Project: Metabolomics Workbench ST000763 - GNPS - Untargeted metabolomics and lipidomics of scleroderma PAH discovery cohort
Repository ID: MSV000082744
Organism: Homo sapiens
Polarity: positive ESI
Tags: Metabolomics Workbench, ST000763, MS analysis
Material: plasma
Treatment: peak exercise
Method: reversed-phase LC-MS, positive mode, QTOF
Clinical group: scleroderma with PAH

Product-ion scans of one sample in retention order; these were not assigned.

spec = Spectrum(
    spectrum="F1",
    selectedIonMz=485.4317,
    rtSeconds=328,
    m_z=np.array([485.4311,483.8850,467.3485,266.2860,59.0636]),
    rel=np.array([1.00,0.06,0.08,0.01,0.28])
)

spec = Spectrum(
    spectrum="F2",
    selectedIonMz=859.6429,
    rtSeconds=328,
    m_z=np.array([829.5537,801.6461,799.5092,777.5482,777.5172,774.5075,754.5429,753.5197,750.5801,730.5423,718.4802,718.4468,693.4369,594.4599,502.3392,469.3615,469.3285,413.2655,301.1377,59.0629]),
    rel=np.array([0.01,0.03,0.02,0.04,0.07,0.02,0.02,0.02,0.02,0.04,0.02,0.01,0.02,0.01,0.02,0.11,0.17,1.00,0.02,0.02])
)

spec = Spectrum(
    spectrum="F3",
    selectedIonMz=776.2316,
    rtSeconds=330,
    m_z=np.array([776.2311,752.5253,741.1944,730.5372,725.1755,717.4467,593.4560,571.4739,519.1391,503.1064,445.1190,429.0876,415.0357,389.1115,371.1014,355.0699,341.0182,297.0819,281.0503,266.9998,223.0638,221.0847,207.0331,184.0730,147.0652,146.9818]),
    rel=np.array([1.00,0.01,0.15,0.02,0.01,0.23,0.22,0.02,0.04,0.11,0.17,0.17,0.02,0.02,0.31,0.30,0.11,0.05,0.13,0.04,0.04,0.01,0.01,0.02,0.01,0.01])
)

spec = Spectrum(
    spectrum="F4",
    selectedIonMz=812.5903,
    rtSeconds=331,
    m_z=np.array([812.5844,794.5996,754.5369,753.4326,752.5157,727.5748,693.4404,627.5283,569.4687,569.4448,450.2966,184.0730]),
    rel=np.array([0.48,0.01,1.00,0.01,0.20,0.01,0.04,0.06,0.01,0.01,0.01,0.10])
)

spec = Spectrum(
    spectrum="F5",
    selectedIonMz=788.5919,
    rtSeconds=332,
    m_z=np.array([788.5859,771.5486,730.5360,599.5068,184.0729]),
    rel=np.array([0.58,0.02,1.00,0.05,0.14])
)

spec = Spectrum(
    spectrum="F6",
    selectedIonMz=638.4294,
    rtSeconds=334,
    m_z=np.array([638.4316,621.3095,565.2470,509.1855,453.1222,335.1793,279.1142,271.2052,223.0527,88.1141]),
    rel=np.array([1.00,0.34,0.05,0.07,0.02,0.01,0.01,0.01,0.01,0.29])
)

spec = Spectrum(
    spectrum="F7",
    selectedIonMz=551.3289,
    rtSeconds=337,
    m_z=np.array([551.3222,519.4094,495.2637,469.3196,446.3953,446.3614,439.2018,383.1414,327.0793,221.0898,57.0720]),
    rel=np.array([1.00,0.01,0.49,0.01,0.01,0.01,0.72,0.29,0.18,0.01,0.01])
)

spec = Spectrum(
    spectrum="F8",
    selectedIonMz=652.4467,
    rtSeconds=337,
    m_z=np.array([652.4473,635.3614,635.3339,551.3280,261.1167,133.0803,102.1272]),
    rel=np.array([1.00,0.34,0.08,0.02,0.03,0.01,0.34])
)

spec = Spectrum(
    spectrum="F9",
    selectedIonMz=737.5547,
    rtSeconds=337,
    m_z=np.array([737.5505,735.2180,678.4803,575.5452,574.5231,554.4863,532.5112,184.0751]),
    rel=np.array([1.00,0.01,0.21,0.01,0.01,0.13,0.01,0.01])
)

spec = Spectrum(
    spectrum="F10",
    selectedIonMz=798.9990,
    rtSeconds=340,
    m_z=np.array([799.0054,792.5472,779.5148,778.5587,778.5227,768.0253,725.5526,719.4498,615.4796,613.5081,595.4651,573.4872,408.2944,392.2904,391.2839,279.1618,184.0687,167.0348,149.0235,113.1306]),
    rel=np.array([0.10,0.05,0.03,0.14,0.14,0.02,0.05,0.10,0.06,0.04,0.08,0.04,0.02,0.03,1.00,0.10,0.14,0.06,0.16,0.02])
)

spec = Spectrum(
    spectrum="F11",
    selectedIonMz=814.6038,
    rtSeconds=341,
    m_z=np.array([756.5521,755.4597,631.4691,184.0732]),
    rel=np.array([1.00,0.07,0.06,0.11])
)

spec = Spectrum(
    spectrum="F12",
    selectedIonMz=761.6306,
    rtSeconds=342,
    m_z=np.array([703.5730,184.0733]),
    rel=np.array([1.00,0.25])
)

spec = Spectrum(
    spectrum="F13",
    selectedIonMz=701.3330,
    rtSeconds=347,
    m_z=np.array([684.4802,683.5499,550.4193,549.4041,548.4012,531.3830,415.3260,414.3328,184.0730,119.0828]),
    rel=np.array([0.33,0.10,0.13,0.17,0.04,0.02,0.11,0.03,1.00,0.06])
)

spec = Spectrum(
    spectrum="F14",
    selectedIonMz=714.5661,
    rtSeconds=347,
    m_z=np.array([704.5751,703.5715,685.0197,667.4850,666.4804,573.4872,543.4930,542.4877,520.5036,184.0732,146.9836]),
    rel=np.array([0.13,1.00,0.01,0.04,0.30,0.25,0.03,0.20,0.02,0.46,0.01])
)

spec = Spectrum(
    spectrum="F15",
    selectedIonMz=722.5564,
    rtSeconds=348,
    m_z=np.array([693.5128,693.0110,682.4703,682.4385,521.5115,520.5090,503.5033,502.4931,462.7955,433.2654,280.2659,264.2678,184.0726]),
    rel=np.array([0.34,0.92,0.11,0.25,0.10,1.00,0.11,0.99,0.27,0.08,0.17,0.08,0.36])
)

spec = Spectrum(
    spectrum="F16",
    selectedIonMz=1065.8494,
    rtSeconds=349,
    m_z=np.array([1065.8398,1045.7026,804.5533,804.5218,783.5731,782.5635,726.5629,725.5573,717.6100,704.5815,703.5712,666.4803,542.5032,454.8065,184.0711]),
    rel=np.array([0.48,0.02,0.06,0.02,0.04,0.10,0.05,0.50,0.02,0.07,1.00,0.07,0.02,0.01,0.13])
)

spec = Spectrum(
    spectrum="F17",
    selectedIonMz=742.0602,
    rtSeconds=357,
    m_z=np.array([742.0648,737.0479,734.5670,733.5765,733.5479,733.5078,732.5524,732.5098,729.6023,729.5751,728.5482,695.4713,692.5259,692.4927,682.5155,682.4590,601.5038,600.4993,571.4633,568.5118,549.4867,504.3343,478.3386,476.3069,351.3376,185.0792,184.0732,146.9783]),
    rel=np.array([0.33,0.04,0.13,0.04,0.25,0.04,0.85,0.03,0.40,0.23,0.06,0.21,0.07,0.21,0.06,0.09,0.35,0.28,0.07,0.19,0.05,0.08,0.04,0.08,0.04,0.10,1.00,0.03])
)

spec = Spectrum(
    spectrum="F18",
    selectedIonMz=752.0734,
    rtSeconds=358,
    m_z=np.array([750.5335,750.0667,749.1678,693.5037,692.4937,569.5081,568.5058,549.4707,547.5447,546.5270,528.5138,479.3385,476.3073,184.0731]),
    rel=np.array([0.03,0.03,0.03,0.67,1.00,0.35,0.81,0.03,0.04,0.04,0.05,0.03,0.03,0.34])
)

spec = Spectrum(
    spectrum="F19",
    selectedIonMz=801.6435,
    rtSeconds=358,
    m_z=np.array([801.6450,798.9963,784.5201,743.5903,742.5081,728.4670,566.3586,393.2875,219.1745,203.1444,184.0728]),
    rel=np.array([0.27,0.01,0.15,0.01,0.01,0.02,0.01,0.01,1.00,0.02,0.09])
)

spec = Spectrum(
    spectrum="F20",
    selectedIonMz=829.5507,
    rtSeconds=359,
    m_z=np.array([829.5510,771.5732,770.4788,769.4736,646.4871,645.4841,624.5067,184.0732]),
    rel=np.array([1.00,0.01,0.17,0.02,0.12,0.02,0.01,0.01])
)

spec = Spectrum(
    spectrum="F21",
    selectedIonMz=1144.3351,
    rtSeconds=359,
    m_z=np.array([1144.3314,829.5739,829.5316,828.5843,828.5482,806.5797,770.5083,770.4665,755.5414,754.5746,754.5334,753.5874,753.5447,752.5857,751.5590,729.6063,729.5701,728.5897,728.5652,727.5709,727.5225,725.5708,669.5164,668.4943,646.4935,645.4868,571.4544,184.0682]),
    rel=np.array([1.00,0.08,0.09,0.03,0.24,0.06,0.02,0.09,0.18,0.02,0.56,0.05,0.04,0.07,0.30,0.03,0.04,0.03,0.17,0.46,0.05,0.03,0.09,0.07,0.06,0.02,0.03,0.04])
)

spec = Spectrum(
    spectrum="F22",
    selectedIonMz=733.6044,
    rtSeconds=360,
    m_z=np.array([731.2130,185.0769,184.0737,125.0011]),
    rel=np.array([0.06,0.33,1.00,0.04])
)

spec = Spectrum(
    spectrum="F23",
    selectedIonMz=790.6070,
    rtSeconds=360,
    m_z=np.array([732.5540,649.5264,605.5421,404.3876,369.3530,184.0738]),
    rel=np.array([1.00,0.04,0.01,0.10,0.22,0.15])
)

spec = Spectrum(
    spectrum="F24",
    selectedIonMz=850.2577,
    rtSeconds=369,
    m_z=np.array([850.2497,847.5289,815.2675,815.2145,782.5660,782.5486,593.1534,577.1259,519.1381,503.1443,503.1067,445.1178,429.0867,415.0337,389.1126,371.1013,369.9254,355.0709,341.0195,297.0821,281.0509,267.0019,223.0606,221.0881,207.0305,184.0739,167.0600,147.0641]),
    rel=np.array([1.00,0.01,0.01,0.16,0.05,0.02,0.02,0.02,0.04,0.02,0.06,0.14,0.15,0.02,0.01,0.29,0.01,0.38,0.10,0.04,0.07,0.04,0.03,0.02,0.01,0.02,0.01,0.01])
)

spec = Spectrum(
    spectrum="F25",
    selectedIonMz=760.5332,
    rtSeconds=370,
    m_z=np.array([758.1453,498.3441,497.3422,186.0772,185.0755,184.0727,124.9999,86.0979]),
    rel=np.array([0.11,0.02,0.02,0.35,0.57,1.00,0.08,0.03])
)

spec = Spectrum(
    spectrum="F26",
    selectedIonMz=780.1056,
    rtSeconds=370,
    m_z=np.array([761.5854,760.5737,759.5706,758.5641,721.4760,597.4840,575.5023,185.0787,184.0732,146.9819]),
    rel=np.array([0.03,0.52,1.00,0.63,0.56,0.48,0.11,0.04,0.39,0.04])
)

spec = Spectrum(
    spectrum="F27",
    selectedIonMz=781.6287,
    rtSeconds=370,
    m_z=np.array([759.5694,758.5664,745.4763,722.4789,721.4752,621.4821,598.4872,597.4846,576.5076,184.0730,146.9816]),
    rel=np.array([0.08,0.36,0.05,1.00,0.14,0.05,0.74,0.16,0.19,0.90,0.09])
)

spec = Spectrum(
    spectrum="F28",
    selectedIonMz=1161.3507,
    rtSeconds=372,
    m_z=np.array([1161.3375,807.5684,806.5629,806.5178,805.5462,804.5408,784.5878,784.5436,783.5711,783.5458,782.5652,782.1342,781.5536,780.5511,760.5807,759.6174,759.5680,758.5681,747.4939,722.4639,721.4906,721.4728,621.4857,599.5149,598.4911,597.5008,597.4722,184.0709]),
    rel=np.array([1.00,0.03,0.32,0.02,0.32,0.28,0.08,0.07,0.20,0.04,0.86,0.03,0.78,0.88,0.18,0.05,0.51,0.98,0.04,0.07,0.06,0.03,0.03,0.02,0.05,0.03,0.06,0.20])
)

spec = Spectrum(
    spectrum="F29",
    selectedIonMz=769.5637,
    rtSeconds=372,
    m_z=np.array([762.5775,761.5776,760.5708,759.5703,758.5672,721.4757,597.4855,575.5051,185.0761,184.0730,146.9810]),
    rel=np.array([0.02,0.03,0.03,0.17,1.00,0.14,0.11,0.03,0.02,0.27,0.01])
)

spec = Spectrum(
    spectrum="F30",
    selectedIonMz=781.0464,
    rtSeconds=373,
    m_z=np.array([781.0540,761.5752,760.5729,759.5700,758.5668,745.4910,722.4803,721.4713,621.4819,598.4849,597.4827,576.5027,575.4995,502.3241,465.2349,263.2310,185.0757,184.0732,146.9814,86.0998]),
    rel=np.array([0.27,0.03,0.28,0.63,0.44,0.02,1.00,0.78,0.04,0.72,0.70,0.17,0.18,0.02,0.03,0.02,0.05,0.60,0.14,0.02])
)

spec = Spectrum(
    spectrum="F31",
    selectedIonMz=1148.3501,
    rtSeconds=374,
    m_z=np.array([1148.3376,1114.5079,806.5621,784.5653,781.5574,781.5186,780.5488,780.4946,759.5742,758.5661,746.5596,731.5744,721.4598,597.4898,184.0762]),
    rel=np.array([0.36,0.01,0.02,0.02,0.11,0.03,1.00,0.02,0.11,0.90,0.05,0.02,0.04,0.02,0.06])
)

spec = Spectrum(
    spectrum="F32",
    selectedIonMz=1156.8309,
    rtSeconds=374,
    m_z=np.array([1156.8303,831.5509,809.5979,809.5640,808.5862,808.5643,807.5669,785.6032,785.5787,784.6063,784.5709,782.5636,781.5557,781.5354,780.5334,761.5641,760.6013,760.5702,759.6134,759.5676,758.5695,758.5181,748.5877,747.5717,747.5567,746.5705,575.4963,184.0757]),
    rel=np.array([1.00,0.02,0.06,0.04,0.03,0.11,0.02,0.03,0.06,0.01,0.09,0.07,0.05,0.03,0.09,0.02,0.02,0.02,0.02,0.12,0.25,0.05,0.05,0.03,0.05,0.13,0.02,0.06])
)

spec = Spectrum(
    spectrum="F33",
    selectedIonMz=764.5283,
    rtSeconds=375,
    m_z=np.array([764.5305,705.4955,623.5031,579.5336,575.5089,354.2817,313.2716,184.0728]),
    rel=np.array([1.00,0.01,0.60,0.27,0.01,0.01,0.01,0.03])
)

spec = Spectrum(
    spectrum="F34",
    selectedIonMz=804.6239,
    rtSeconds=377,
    m_z=np.array([801.9969,785.6019,785.5703,784.5854,783.5743,782.5651,746.5679,745.4783,744.5704,744.1732,663.4348,621.4879,576.5021,504.3460,503.3328,502.3240,414.2714,413.2628,184.0722]),
    rel=np.array([0.02,0.01,0.01,0.50,0.03,0.02,1.00,0.11,0.03,0.01,0.01,0.09,0.02,0.02,0.02,0.03,0.02,0.01,0.28])
)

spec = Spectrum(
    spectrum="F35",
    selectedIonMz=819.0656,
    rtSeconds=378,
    m_z=np.array([819.0643,811.6035,810.5963,809.6249,809.5789,808.5925,808.5573,807.5628,806.5688,786.5982,785.5865,784.5838,780.5229,772.4996,771.4909,760.5710,748.4918,747.5036,648.5089,647.5002,624.5127,623.5077,623.4868,601.5157,504.3366,185.0778,184.0724,146.9828]),
    rel=np.array([0.57,0.09,0.11,0.05,0.09,0.20,0.07,0.89,1.00,0.40,0.86,0.60,0.06,0.14,0.13,0.10,0.10,0.16,0.06,0.18,0.04,0.10,0.05,0.07,0.04,0.06,0.82,0.07])
)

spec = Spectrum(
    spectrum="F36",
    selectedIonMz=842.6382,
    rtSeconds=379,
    m_z=np.array([842.6331,784.5831,184.0730]),
    rel=np.array([0.28,1.00,0.11])
)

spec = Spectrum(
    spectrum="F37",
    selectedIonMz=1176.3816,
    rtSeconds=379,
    m_z=np.array([809.5883,808.5775,807.5856,806.5634,786.5890,785.5845,784.5818,783.5676,782.5675,759.5721,758.5708,184.0720]),
    rel=np.array([0.02,0.02,0.01,0.02,0.03,0.13,1.00,0.02,0.02,0.02,0.02,0.04])
)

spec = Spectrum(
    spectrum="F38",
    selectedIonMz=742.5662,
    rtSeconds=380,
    m_z=np.array([742.5709,683.5149,627.5442,601.5100,600.5073,599.5039,502.3418,315.2835,314.2758,313.2717,184.0729]),
    rel=np.array([1.00,0.01,0.01,0.40,0.05,0.03,0.01,0.01,0.02,0.01,0.17])
)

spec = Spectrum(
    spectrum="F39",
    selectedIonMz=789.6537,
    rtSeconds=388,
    m_z=np.array([785.5632,784.5845,773.5958,772.5764,734.5757,731.6053,730.4862,729.4803,648.5167,606.4913,604.5357,185.0747,184.0737,146.9809]),
    rel=np.array([0.01,0.05,0.03,0.07,0.02,1.00,0.38,0.03,0.02,0.07,0.05,0.01,0.26,0.01])
)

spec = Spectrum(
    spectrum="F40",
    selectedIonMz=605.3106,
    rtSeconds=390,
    m_z=np.array([605.3146,575.3070,429.3701,403.2380,347.1754,338.2763,117.0108]),
    rel=np.array([1.00,0.31,0.01,0.01,0.02,0.01,0.05])
)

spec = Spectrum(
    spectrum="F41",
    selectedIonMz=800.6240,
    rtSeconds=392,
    m_z=np.array([790.5742,772.5800,768.5900,761.5784,760.5869,742.5705,741.4670,186.0767,185.0759,184.0726]),
    rel=np.array([0.06,0.03,0.11,0.02,0.04,1.00,0.03,0.03,0.09,0.53])
)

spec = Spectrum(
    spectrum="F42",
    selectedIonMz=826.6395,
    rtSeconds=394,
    m_z=np.array([826.6335,768.5920,767.5144,766.5880,760.5902,641.5397,186.0829,185.0757,184.0735]),
    rel=np.array([1.00,0.85,0.02,0.07,0.01,0.01,0.01,0.02,0.18])
)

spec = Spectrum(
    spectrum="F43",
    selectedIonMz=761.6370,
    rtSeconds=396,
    m_z=np.array([759.1582,578.5217,497.3425,496.3379,185.0750,184.9619,184.8565,184.0726,125.0003,86.0982]),
    rel=np.array([0.19,0.02,0.04,0.03,0.40,0.06,0.04,1.00,0.11,0.05])
)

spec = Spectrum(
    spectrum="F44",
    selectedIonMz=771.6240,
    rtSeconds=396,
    m_z=np.array([769.1423,763.5959,762.5880,761.5848,760.5842,724.4924,723.4884,599.5007,577.5181,185.0764,184.0736]),
    rel=np.array([0.02,0.03,0.03,0.20,1.00,0.02,0.16,0.11,0.03,0.12,0.80])
)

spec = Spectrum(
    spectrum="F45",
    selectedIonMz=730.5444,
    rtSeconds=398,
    m_z=np.array([589.5195,184.0730]),
    rel=np.array([1.00,0.22])
)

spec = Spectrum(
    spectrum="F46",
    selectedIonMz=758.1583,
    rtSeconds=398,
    m_z=np.array([740.6100,185.0760,184.0734,125.0000]),
    rel=np.array([0.03,0.10,1.00,0.02])
)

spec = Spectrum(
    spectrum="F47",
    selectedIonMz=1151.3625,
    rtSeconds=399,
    m_z=np.array([1151.3553,834.6125,834.5758,808.5718,795.6228,792.5842,786.6294,786.5997,783.5908,783.5673,783.5405,782.5638,780.6099,779.5925,771.5991,770.5694,768.5958,762.6176,761.6378,761.5876,760.5809,758.6250,756.6066,756.5555,748.5820,733.6505,723.4965,184.0724]),
    rel=np.array([1.00,0.02,0.05,0.02,0.05,0.06,0.02,0.04,0.06,0.06,0.02,0.81,0.02,0.04,0.05,0.04,0.04,0.02,0.03,0.31,1.00,0.05,0.02,0.02,0.07,0.03,0.05,0.09])
)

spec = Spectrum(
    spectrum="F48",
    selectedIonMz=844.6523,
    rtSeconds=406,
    m_z=np.array([844.6464,786.5982,184.0727]),
    rel=np.array([0.28,1.00,0.12])
)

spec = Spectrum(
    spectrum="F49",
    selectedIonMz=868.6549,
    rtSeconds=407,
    m_z=np.array([868.6509,810.5975,184.0726]),
    rel=np.array([0.30,1.00,0.10])
)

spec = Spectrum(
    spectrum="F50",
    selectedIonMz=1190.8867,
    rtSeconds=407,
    m_z=np.array([1190.8844,810.5925,809.5811,808.5792,800.6123,788.5970,787.6013,786.5977,774.5990,750.5134,749.5077,626.5106,625.5134,184.0728]),
    rel=np.array([0.46,0.15,0.54,1.00,0.01,0.02,0.39,0.94,0.01,0.02,0.06,0.01,0.03,0.08])
)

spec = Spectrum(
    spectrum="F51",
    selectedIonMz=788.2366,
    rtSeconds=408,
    m_z=np.array([786.0901,525.3734,186.0780,185.0766,184.0732,125.0006,86.0982]),
    rel=np.array([0.05,0.01,0.14,0.38,1.00,0.05,0.02])
)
